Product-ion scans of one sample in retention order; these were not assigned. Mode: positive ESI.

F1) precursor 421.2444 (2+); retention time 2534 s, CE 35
m/z 563.379 [999] 629.425 [969] 279.176 [393] 315.277 [296] 213.093 [275] 564.392 [219] 630.447 [215] 185.087 [83] 660.536 [48]

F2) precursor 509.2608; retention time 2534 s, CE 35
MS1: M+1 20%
m/z 277.087 [999] 295.070 [906] 344.126 [786] 215.028 [369] 491.393 [160] 187.091 [141] 231.120 [85] 463.165 [35] 259.083 [31]

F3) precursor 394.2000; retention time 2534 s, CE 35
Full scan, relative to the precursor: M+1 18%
m/z 263.074 [999] 229.057 [685] 376.189 [420] 201.144 [346] 348.237 [118] 247.124 [47] 359.170 [46] 235.186 [37]

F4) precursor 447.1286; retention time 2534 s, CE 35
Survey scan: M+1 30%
m/z 285.127 [999] 428.289 [391] 262.154 [341] 423.509 [324] 245.292 [303] 437.472 [235] 315.133 [163] 438.171 [144] 182.943 [126] 429.413 [117] 282.100 [116] 300.191 [110] 231.268 [107] 217.081 [97]

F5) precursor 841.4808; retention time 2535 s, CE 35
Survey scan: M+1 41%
m/z 630.404 [999] 631.415 [471] 629.426 [340] 564.451 [277] 563.562 [159] 565.482 [98]

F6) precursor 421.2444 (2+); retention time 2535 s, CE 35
m/z 563.383 [999] 629.409 [920] 279.118 [420] 212.997 [282] 315.292 [279] 630.490 [235] 564.483 [194] 185.040 [74] 280.183 [31]

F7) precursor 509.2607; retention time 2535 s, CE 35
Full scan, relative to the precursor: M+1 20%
m/z 277.103 [999] 344.136 [895] 295.072 [829] 215.078 [285] 491.314 [203] 187.212 [101] 231.125 [87] 259.162 [49] 326.088 [49]

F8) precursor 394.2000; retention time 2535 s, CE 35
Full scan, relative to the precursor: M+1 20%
m/z 229.069 [999] 263.119 [767] 376.086 [221] 235.222 [123] 201.039 [84] 372.348 [79] 328.830 [67] 246.989 [41] 384.679 [38] 212.192 [37] 349.927 [35] 217.116 [33] 330.720 [33] 348.295 [30]

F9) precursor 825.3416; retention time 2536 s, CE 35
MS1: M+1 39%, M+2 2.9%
m/z 621.225 [999] 807.410 [455] 603.176 [366] 440.206 [345] 458.323 [200] 575.335 [185] 394.195 [169] 593.273 [160] 557.319 [148] 546.199 [122] 422.215 [100] 412.230 [99] 789.483 [96] 483.314 [92]

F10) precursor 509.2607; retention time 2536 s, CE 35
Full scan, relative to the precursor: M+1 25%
m/z 344.239 [999] 277.101 [991] 295.095 [862] 215.092 [283] 491.384 [159] 187.187 [99] 231.145 [89] 490.725 [39] 259.143 [36] 343.077 [30]

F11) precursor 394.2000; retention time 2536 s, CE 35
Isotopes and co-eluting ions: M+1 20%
m/z 229.074 [999] 263.113 [454] 201.168 [264] 376.200 [207] 235.175 [41] 247.121 [40]

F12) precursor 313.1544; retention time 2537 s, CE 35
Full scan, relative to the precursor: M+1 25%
m/z 120.018 [999] 166.040 [454] 267.186 [225] 295.044 [83] 296.170 [52]

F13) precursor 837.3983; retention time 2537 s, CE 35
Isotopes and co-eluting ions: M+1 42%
m/z 573.292 [999] 720.520 [909] 555.167 [475] 621.400 [455] 702.182 [300] 719.897 [282] 819.272 [220] 538.320 [195] 556.240 [144] 802.215 [134] 545.287 [130] 801.196 [127] 537.362 [124] 684.295 [116]

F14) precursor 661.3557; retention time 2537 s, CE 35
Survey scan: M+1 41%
m/z 399.266 [999] 263.140 [646] 643.388 [177] 491.237 [175] 392.267 [164] 371.151 [150] 496.283 [124] 642.430 [103] 270.053 [73] 300.234 [73] 229.126 [64] 449.291 [57] 402.278 [54] 541.253 [41]

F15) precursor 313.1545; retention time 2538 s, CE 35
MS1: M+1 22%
m/z 119.938 [999] 166.045 [535] 267.081 [212] 295.055 [123] 296.210 [46] 102.959 [34]

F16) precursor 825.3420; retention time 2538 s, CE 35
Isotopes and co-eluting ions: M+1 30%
m/z 621.286 [999] 458.361 [602] 603.269 [422] 807.463 [385] 440.220 [357] 585.083 [244] 593.273 [241] 394.174 [236] 557.251 [178] 575.102 [172] 412.103 [165] 546.318 [160] 369.140 [143] 806.544 [142]

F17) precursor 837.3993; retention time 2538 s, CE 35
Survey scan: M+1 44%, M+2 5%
m/z 573.290 [999] 555.421 [679] 720.507 [653] 702.463 [499] 701.795 [424] 793.439 [367] 819.416 [324] 538.326 [266] 656.302 [237] 746.513 [236] 621.355 [216] 479.326 [208] 460.232 [198] 756.188 [177]

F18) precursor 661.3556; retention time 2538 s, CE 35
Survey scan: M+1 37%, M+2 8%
m/z 399.153 [999] 263.185 [682] 643.383 [156] 371.246 [152] 491.157 [145] 642.417 [141] 392.090 [123] 270.098 [88] 374.105 [62] 496.368 [61] 229.107 [47] 225.157 [46] 300.108 [41] 449.244 [40]

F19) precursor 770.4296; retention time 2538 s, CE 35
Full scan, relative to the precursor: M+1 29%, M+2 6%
m/z 640.497 [999] 639.279 [820] 587.485 [739] 586.360 [617] 541.254 [389] 753.407 [346] 508.986 [335] 588.387 [316] 656.741 [283] 569.384 [246] 722.258 [231] 735.465 [216] 706.324 [214] 524.271 [182]

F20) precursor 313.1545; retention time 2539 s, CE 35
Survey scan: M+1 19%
m/z 120.000 [999] 166.074 [475] 267.111 [249] 295.099 [72] 296.212 [44]

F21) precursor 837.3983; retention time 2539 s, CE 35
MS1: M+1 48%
m/z 720.371 [999] 573.303 [974] 621.358 [465] 555.244 [393] 702.372 [367] 819.444 [324] 487.117 [132] 538.351 [124] 545.371 [119] 556.216 [113] 572.629 [109] 537.310 [92] 685.148 [92] 684.222 [78]

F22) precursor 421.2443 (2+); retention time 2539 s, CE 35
m/z 564.433 [999] 630.440 [966] 563.362 [787] 629.449 [728] 279.163 [494] 315.471 [372] 213.032 [321] 280.241 [198] 214.103 [94] 185.080 [90] 631.351 [79] 565.583 [69] 316.254 [40] 532.418 [31]

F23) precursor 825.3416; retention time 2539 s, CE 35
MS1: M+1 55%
m/z 621.261 [999] 603.179 [563] 807.330 [471] 440.205 [326] 458.271 [302] 412.192 [186] 394.290 [184] 575.129 [171] 806.357 [153] 387.164 [151] 754.408 [140] 694.022 [134] 585.097 [128] 341.182 [120]

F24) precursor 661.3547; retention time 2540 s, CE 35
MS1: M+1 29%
m/z 399.175 [999] 263.159 [538] 643.373 [289] 392.206 [182] 491.235 [139] 642.433 [124] 371.170 [110] 496.233 [106] 374.108 [89] 383.362 [78] 300.078 [70] 632.584 [69] 229.178 [61] 541.235 [60]

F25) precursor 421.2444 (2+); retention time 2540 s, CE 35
m/z 563.400 [999] 629.353 [954] 630.417 [930] 564.417 [794] 279.146 [505] 315.404 [400] 213.023 [377] 280.149 [186] 631.355 [98] 185.118 [97] 565.361 [71] 214.174 [69] 661.457 [35] 330.896 [32]

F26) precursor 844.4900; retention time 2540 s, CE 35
m/z 631.402 [999] 630.415 [589] 632.401 [395] 565.380 [260] 564.439 [206] 629.420 [109] 566.496 [86] 563.371 [51]

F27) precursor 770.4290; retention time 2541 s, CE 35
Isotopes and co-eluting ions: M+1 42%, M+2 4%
m/z 587.464 [999] 586.325 [809] 640.465 [793] 753.560 [509] 639.544 [470] 752.873 [348] 749.162 [296] 408.941 [273] 699.519 [270] 609.923 [254] 684.973 [196] 523.276 [174] 657.561 [169] 526.413 [140]

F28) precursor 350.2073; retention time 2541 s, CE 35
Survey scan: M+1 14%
m/z 271.093 [999] 333.136 [779] 219.083 [154] 191.061 [47] 185.076 [35] 237.166 [35]

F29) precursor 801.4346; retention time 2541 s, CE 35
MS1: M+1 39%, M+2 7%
m/z 631.431 [999] 583.472 [88] 565.311 [74] 670.222 [56] 783.359 [46]

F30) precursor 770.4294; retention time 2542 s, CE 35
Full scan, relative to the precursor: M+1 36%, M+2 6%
m/z 587.494 [999] 640.012 [963] 639.235 [853] 586.369 [677] 640.640 [650] 753.448 [384] 698.096 [324] 752.720 [211] 566.159 [197] 555.053 [196] 509.360 [194] 611.126 [185] 660.660 [178] 479.024 [156]

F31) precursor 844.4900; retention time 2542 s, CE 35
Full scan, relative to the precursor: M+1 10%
m/z 631.404 [999] 630.444 [571] 632.388 [355] 565.396 [251] 564.414 [203] 629.358 [138] 566.522 [86] 563.418 [84]

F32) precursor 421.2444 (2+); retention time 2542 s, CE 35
m/z 563.380 [999] 629.426 [925] 630.423 [822] 564.415 [684] 279.113 [491] 315.422 [319] 212.986 [302] 280.237 [124] 185.001 [72] 214.143 [70] 565.489 [44] 631.449 [41] 330.748 [36] 660.570 [30]

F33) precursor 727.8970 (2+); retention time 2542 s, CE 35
m/z 596.487 [999] 614.460 [377] 595.467 [208] 709.572 [199] 801.758 [144] 655.438 [123] 579.609 [118] 712.432 [116] 580.565 [109] 661.243 [105] 680.906 [105] 816.223 [101] 718.539 [100] 613.511 [97]

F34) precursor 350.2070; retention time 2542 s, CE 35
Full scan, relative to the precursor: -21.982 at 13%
m/z 271.144 [999] 333.120 [713] 219.013 [534] 190.978 [121] 332.022 [106] 257.061 [62] 341.370 [32]

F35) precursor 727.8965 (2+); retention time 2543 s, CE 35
m/z 596.406 [999] 709.504 [428] 710.625 [389] 614.531 [368] 583.405 [279] 698.656 [275] 595.632 [255] 613.560 [204] 579.643 [195] 718.549 [166] 539.300 [161] 788.153 [136] 682.775 [127] 562.346 [110]

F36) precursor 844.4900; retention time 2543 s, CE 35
m/z 631.418 [999] 630.434 [519] 632.402 [348] 565.397 [242] 564.401 [192] 629.618 [166] 566.421 [79] 563.317 [72]

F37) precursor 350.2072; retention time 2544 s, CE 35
m/z 271.141 [999] 333.040 [522] 219.157 [194] 253.290 [43]

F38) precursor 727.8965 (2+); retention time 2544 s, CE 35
m/z 800.559 [999] 655.378 [816] 1128.594 [303] 913.544 [234] 662.456 [144] 542.207 [135] 596.439 [103] 710.414 [96] 638.354 [72] 327.224 [71] 544.343 [71] 799.959 [69] 614.486 [67] 1194.683 [51]

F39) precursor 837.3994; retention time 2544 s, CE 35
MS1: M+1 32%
m/z 573.278 [999] 720.316 [859] 702.282 [338] 555.213 [314] 819.339 [301] 621.314 [279] 545.553 [149] 820.397 [138] 538.185 [106] 460.188 [91] 556.307 [90] 574.386 [81] 684.318 [72] 544.901 [69]

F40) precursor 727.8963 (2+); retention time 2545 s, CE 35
m/z 596.487 [999] 709.500 [550] 614.329 [351] 710.300 [243] 595.305 [231] 579.419 [229] 613.488 [225] 583.135 [222] 718.004 [212] 1184.863 [194] 638.263 [145] 655.472 [145] 670.296 [143] 856.883 [139]

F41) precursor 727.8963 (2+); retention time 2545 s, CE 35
m/z 800.466 [999] 655.354 [855] 913.616 [271] 1128.559 [268] 596.426 [138] 710.413 [107] 542.406 [96] 614.594 [82] 544.407 [62] 1194.708 [58] 662.378 [56] 839.617 [55] 595.391 [54] 709.552 [51]

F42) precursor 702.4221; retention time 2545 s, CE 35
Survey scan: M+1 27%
m/z 556.405 [999] 457.243 [420] 645.596 [396] 688.245 [324] 443.274 [251] 555.789 [247] 571.017 [234] 636.752 [233] 683.642 [220] 684.527 [174] 532.307 [150] 679.135 [127] 569.819 [110] 690.126 [88]

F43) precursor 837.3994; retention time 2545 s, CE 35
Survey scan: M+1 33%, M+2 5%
m/z 573.315 [999] 720.316 [907] 702.313 [389] 555.295 [341] 621.352 [311] 819.417 [238] 538.170 [132] 545.239 [128] 703.281 [114] 556.187 [110] 820.343 [105] 685.272 [102] 572.646 [98] 589.259 [74]

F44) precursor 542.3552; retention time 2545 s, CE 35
m/z 358.218 [999] 203.111 [317] 316.177 [142] 524.213 [98] 340.235 [72] 227.088 [64] 411.244 [32]

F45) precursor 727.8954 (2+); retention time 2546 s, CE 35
m/z 800.421 [999] 655.378 [824] 1128.589 [291] 913.549 [223] 638.391 [84] 662.591 [77] 1066.587 [57] 542.302 [55] 327.296 [52] 656.361 [43] 967.646 [43] 709.773 [40] 597.502 [39] 669.383 [37]

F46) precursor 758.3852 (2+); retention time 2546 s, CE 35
m/z 693.130 [999] 701.965 [558] 702.589 [237] 644.751 [123] 749.680 [101] 684.273 [74] 740.939 [70] 657.228 [50] 741.575 [46] 1175.663 [42] 744.642 [41] 694.055 [34] 635.550 [31]

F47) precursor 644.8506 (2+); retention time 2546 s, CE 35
m/z 587.457 [999] 578.837 [77] 1173.691 [64] 830.529 [63] 1074.638 [47] 459.354 [34] 573.478 [32]

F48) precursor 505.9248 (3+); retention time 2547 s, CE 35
m/z 702.129 [999] 496.837 [414] 693.210 [315] 480.884 [142] 635.583 [123] 490.906 [114] 468.413 [59] 390.204 [41] 340.234 [35] 462.487 [34]

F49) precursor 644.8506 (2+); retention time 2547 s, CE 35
m/z 587.589 [999] 578.739 [73] 830.493 [57] 514.287 [47] 1074.653 [37] 573.706 [37] 1173.628 [37]

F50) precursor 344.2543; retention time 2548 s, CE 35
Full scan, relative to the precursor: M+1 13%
m/z 213.028 [999] 185.090 [123] 326.163 [37]

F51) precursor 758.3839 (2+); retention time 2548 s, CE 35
m/z 693.146 [999] 702.149 [813] 644.447 [117] 749.672 [95] 740.864 [76] 744.562 [71] 684.306 [67] 741.527 [44] 1175.555 [40] 657.174 [38] 636.009 [37] 675.418 [33]

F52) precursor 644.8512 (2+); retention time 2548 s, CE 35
m/z 587.456 [999] 578.800 [66] 830.503 [62] 1173.637 [50] 1074.619 [45] 573.407 [35]

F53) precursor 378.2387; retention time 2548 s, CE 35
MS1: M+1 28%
m/z 261.066 [999] 233.116 [112] 360.133 [38] 264.052 [35]

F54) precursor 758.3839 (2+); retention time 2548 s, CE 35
m/z 702.213 [999] 692.961 [729] 693.654 [575] 644.322 [108] 703.019 [105] 741.128 [102] 749.801 [99] 684.612 [90] 744.745 [89] 645.127 [64] 657.130 [47] 741.958 [41] 636.199 [37] 670.702 [31]

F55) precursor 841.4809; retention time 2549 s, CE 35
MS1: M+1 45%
m/z 629.375 [999] 563.402 [297]

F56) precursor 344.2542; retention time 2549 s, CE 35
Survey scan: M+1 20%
m/z 213.003 [999] 185.105 [94]

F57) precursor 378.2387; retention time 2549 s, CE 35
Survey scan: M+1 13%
m/z 261.126 [999] 233.093 [66]

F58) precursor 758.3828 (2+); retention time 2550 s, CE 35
m/z 693.186 [999] 702.158 [915] 741.104 [152] 749.673 [106] 684.464 [103] 644.376 [91] 744.450 [52] 635.593 [44] 736.029 [35] 1175.505 [31] 745.091 [30]

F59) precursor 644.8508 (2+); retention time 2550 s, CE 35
m/z 587.515 [999] 830.507 [72] 578.793 [56] 573.490 [51] 1173.810 [45] 1074.656 [32]

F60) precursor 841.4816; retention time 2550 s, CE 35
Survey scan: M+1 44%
m/z 629.410 [999] 563.415 [292]

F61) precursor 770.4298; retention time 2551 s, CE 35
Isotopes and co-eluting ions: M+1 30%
m/z 639.383 [999] 586.360 [603] 752.359 [138] 540.373 [85] 455.242 [55]

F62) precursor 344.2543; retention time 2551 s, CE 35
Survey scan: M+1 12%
m/z 213.021 [999] 185.147 [111]

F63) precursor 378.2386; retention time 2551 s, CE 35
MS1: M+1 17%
m/z 261.045 [999] 233.165 [90]

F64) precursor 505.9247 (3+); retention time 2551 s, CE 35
m/z 702.149 [999] 496.852 [457] 693.198 [334] 480.884 [141] 490.854 [97] 468.461 [84] 462.457 [73] 636.199 [52] 277.189 [45] 340.263 [44] 490.253 [41] 635.372 [41] 390.169 [33]

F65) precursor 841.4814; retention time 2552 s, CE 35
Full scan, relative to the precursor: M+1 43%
m/z 629.375 [999] 563.387 [281]

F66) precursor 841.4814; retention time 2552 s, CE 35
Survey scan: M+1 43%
m/z 629.387 [999] 630.404 [313] 563.397 [303] 564.500 [68]

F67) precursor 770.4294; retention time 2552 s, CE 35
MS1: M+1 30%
m/z 639.370 [999] 586.345 [584] 752.514 [125] 540.269 [91] 455.295 [74] 356.235 [35] 611.431 [34] 621.381 [31]

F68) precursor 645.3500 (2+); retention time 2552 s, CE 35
m/z 587.587 [999] 1173.765 [47] 830.529 [47] 578.732 [46] 588.550 [39] 514.312 [35] 573.448 [35] 1074.606 [34]

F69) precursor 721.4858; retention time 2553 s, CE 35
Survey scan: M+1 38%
m/z 703.321 [999] 614.764 [314] 704.538 [299] 665.076 [255] 676.424 [229] 712.269 [209] 624.423 [184] 459.292 [174] 458.360 [167] 667.279 [155] 705.460 [148] 540.222 [136] 693.546 [130] 588.387 [130]

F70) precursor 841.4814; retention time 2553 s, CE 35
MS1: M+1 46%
m/z 629.401 [999] 563.393 [300] 630.414 [299] 564.398 [80]

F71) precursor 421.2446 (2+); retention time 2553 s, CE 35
m/z 563.378 [999] 629.466 [912] 279.089 [387] 315.191 [178] 212.928 [144] 185.106 [51] 532.189 [32]

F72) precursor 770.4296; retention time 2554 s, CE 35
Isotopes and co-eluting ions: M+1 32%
m/z 639.338 [999] 586.346 [528] 752.390 [129] 540.292 [100] 455.254 [48] 621.308 [37] 356.248 [30]

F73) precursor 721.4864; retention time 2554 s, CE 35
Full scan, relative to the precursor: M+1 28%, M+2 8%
m/z 703.368 [999] 650.650 [986] 645.548 [977] 704.507 [791] 685.533 [692] 597.418 [612] 660.103 [603] 419.423 [601] 601.544 [492] 661.657 [386] 677.629 [360] 589.437 [359] 638.339 [333] 240.982 [328]

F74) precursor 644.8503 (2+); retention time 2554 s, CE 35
m/z 587.610 [999] 578.779 [55] 1173.677 [51] 830.595 [44] 514.231 [43] 1074.508 [31]

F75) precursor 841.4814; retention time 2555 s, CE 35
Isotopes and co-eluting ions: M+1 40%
m/z 629.423 [999] 630.381 [291] 563.407 [282] 564.456 [80]

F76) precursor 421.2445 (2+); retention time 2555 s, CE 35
m/z 629.420 [999] 563.372 [916] 279.145 [371] 213.101 [201] 315.192 [176] 185.113 [69] 660.487 [35]

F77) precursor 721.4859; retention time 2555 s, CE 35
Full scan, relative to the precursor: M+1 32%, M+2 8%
m/z 702.981 [999] 601.289 [768] 663.951 [558] 590.600 [474] 621.944 [423] 589.668 [382] 671.182 [382] 712.783 [371] 655.127 [370] 711.942 [343] 575.303 [340] 672.392 [313] 714.609 [268] 335.293 [268]

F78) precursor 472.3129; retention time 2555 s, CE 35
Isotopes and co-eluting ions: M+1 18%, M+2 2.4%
m/z 246.174 [999] 454.231 [435] 341.189 [419] 229.102 [223] 455.291 [164] 228.056 [113] 212.109 [87] 427.180 [77] 426.192 [62] 227.026 [56] 200.192 [55] 359.226 [40] 187.119 [40] 211.034 [38]

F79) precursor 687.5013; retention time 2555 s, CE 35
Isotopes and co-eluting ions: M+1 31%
m/z 540.321 [999] 555.666 [942] 670.332 [907] 598.143 [859] 480.196 [841] 522.310 [781] 679.718 [776] 640.892 [720] 614.193 [671] 665.466 [630] 671.485 [595] 602.562 [577] 579.872 [569] 668.671 [563]

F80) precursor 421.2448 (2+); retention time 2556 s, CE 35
m/z 563.385 [999] 629.499 [773] 279.139 [390] 315.194 [235] 213.030 [199] 185.120 [71] 403.196 [34]

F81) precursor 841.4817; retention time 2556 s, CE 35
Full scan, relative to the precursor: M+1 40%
m/z 630.417 [999] 629.425 [356] 564.409 [265] 631.472 [254] 563.391 [135] 565.509 [56]

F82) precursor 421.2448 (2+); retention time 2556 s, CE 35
m/z 629.416 [999] 563.390 [965] 279.139 [449] 315.248 [268] 213.027 [265] 630.492 [159] 564.414 [104] 185.117 [67] 660.514 [46]

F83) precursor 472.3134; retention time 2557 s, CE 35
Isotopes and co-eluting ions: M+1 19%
m/z 246.174 [999] 341.165 [479] 454.240 [432] 229.074 [194] 455.198 [160] 228.106 [95] 427.264 [90] 211.982 [70] 426.250 [58] 210.993 [45] 359.000 [43] 200.088 [39] 342.156 [34] 187.092 [33]

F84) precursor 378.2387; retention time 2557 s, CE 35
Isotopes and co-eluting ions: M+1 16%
m/z 262.031 [999] 261.082 [679] 234.115 [82] 233.165 [52]

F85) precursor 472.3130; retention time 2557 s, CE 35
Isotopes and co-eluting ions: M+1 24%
m/z 246.130 [999] 341.175 [446] 454.198 [412] 229.083 [239] 455.177 [199] 228.060 [139] 212.025 [93] 426.245 [92] 427.345 [90] 227.107 [50] 187.052 [36] 200.195 [35] 342.162 [32] 211.088 [32]

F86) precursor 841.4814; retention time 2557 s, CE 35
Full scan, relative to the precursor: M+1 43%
m/z 630.430 [999] 631.414 [370] 629.428 [338] 564.445 [277] 563.427 [133] 565.450 [85]

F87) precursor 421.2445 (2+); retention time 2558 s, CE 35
m/z 563.414 [999] 629.423 [881] 279.145 [431] 213.091 [221] 315.198 [209] 564.536 [108] 630.483 [108] 185.029 [71] 660.391 [36] 280.143 [32]

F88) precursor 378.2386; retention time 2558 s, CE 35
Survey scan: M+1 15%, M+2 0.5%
m/z 262.041 [999] 261.058 [979] 234.184 [92] 233.154 [67] 361.143 [35]

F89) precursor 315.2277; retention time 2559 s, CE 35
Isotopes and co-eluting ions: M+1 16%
m/z 156.018 [999] 269.139 [60] 297.140 [50]

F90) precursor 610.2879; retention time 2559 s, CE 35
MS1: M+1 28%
m/z 392.216 [999] 511.973 [104] 445.282 [102] 452.235 [99] 227.050 [83] 592.382 [68] 463.073 [45] 295.151 [35] 453.388 [32]

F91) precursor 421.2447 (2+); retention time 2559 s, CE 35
m/z 629.432 [999] 563.397 [957] 279.184 [395] 213.033 [249] 315.352 [237] 564.475 [193] 630.442 [166] 185.112 [79] 280.152 [32]

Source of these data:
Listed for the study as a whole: food metagenome, blank sample
Instrument: LTQ-FT (Thermo Fisher Scientific)
Sample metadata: organism: food metagenome; food: Natto
Study: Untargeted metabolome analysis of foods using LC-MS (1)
